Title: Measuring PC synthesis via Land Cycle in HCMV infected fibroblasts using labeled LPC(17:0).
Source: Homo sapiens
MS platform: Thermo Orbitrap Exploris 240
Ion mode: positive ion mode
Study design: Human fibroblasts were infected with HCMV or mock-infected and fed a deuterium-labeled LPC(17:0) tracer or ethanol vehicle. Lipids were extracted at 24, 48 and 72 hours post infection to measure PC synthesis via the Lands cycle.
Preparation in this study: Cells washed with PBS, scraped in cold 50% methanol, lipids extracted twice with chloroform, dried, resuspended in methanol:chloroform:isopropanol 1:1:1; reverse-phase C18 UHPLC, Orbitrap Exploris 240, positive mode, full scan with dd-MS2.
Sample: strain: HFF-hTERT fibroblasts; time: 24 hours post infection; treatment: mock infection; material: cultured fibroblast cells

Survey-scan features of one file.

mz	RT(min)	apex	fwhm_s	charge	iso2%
750.5587	16.45	1.1e5	4	1	-
981.8672	16.46	9.8e4	8	-	-
956.8639	16.91	1.5e5	13	1	-
983.8829	16.91	1.4e5	15	-	-
417.1439	16.97	8.7e4	359	-	-
382.1708	17.10	1.8e5	419	-	-
572.4884	17.10	1.5e5	14	-	-
698.6294	17.14	9.5e5	108	1	13
628.5511	17.14	4.6e5	14	-	-
764.5744	17.14	2.6e5	13	1	-
727.6637	17.14	2.6e5	13	-	-
453.2248	17.14	2.0e5	442	-	-
960.8944	17.14	1.9e5	12	1	-
984.8939	17.14	1.8e5	5	1	-
982.8784	17.14	1.7e5	12	-	-
755.6955	17.14	1.7e5	81	-	-
712.6451	17.14	1.6e5	11	-	-
958.8787	17.14	1.6e5	13	1	-
980.8638	17.14	1.4e5	3	1	-
987.9139	17.14	1.2e5	6	1	-
750.5588	17.14	1.1e5	3	1	-
399.3664	17.14	8.4e4	5	-	-
662.6080	17.14	8.4e4	49	-	-
932.8640	17.14	8.3e4	4	1	-
592.4629	17.15	1.5e5	327	-	-
601.5229	17.36	1.4e5	5	-	-
445.2695	17.36	7.8e4	3	-	-
426.3661	17.38	1.4e5	506	-	-
643.5702	17.46	7.8e5	201	1	-
381.1674	17.46	6.9e5	466	-	-
489.2247	17.46	6.8e5	469	-	-
671.6015	17.46	6.6e5	228	-	-
400.1813	17.46	5.6e5	428	-	-
726.6608	17.46	5.4e5	81	-	-
754.6921	17.46	3.1e5	13	-	-
684.6136	17.46	2.7e5	4	-	-
377.2153	17.46	2.2e5	570	1	-
986.9102	17.46	2.0e5	4	-	-
657.5857	17.46	1.8e5	5	-	-
958.8789	17.46	1.5e5	4	1	-
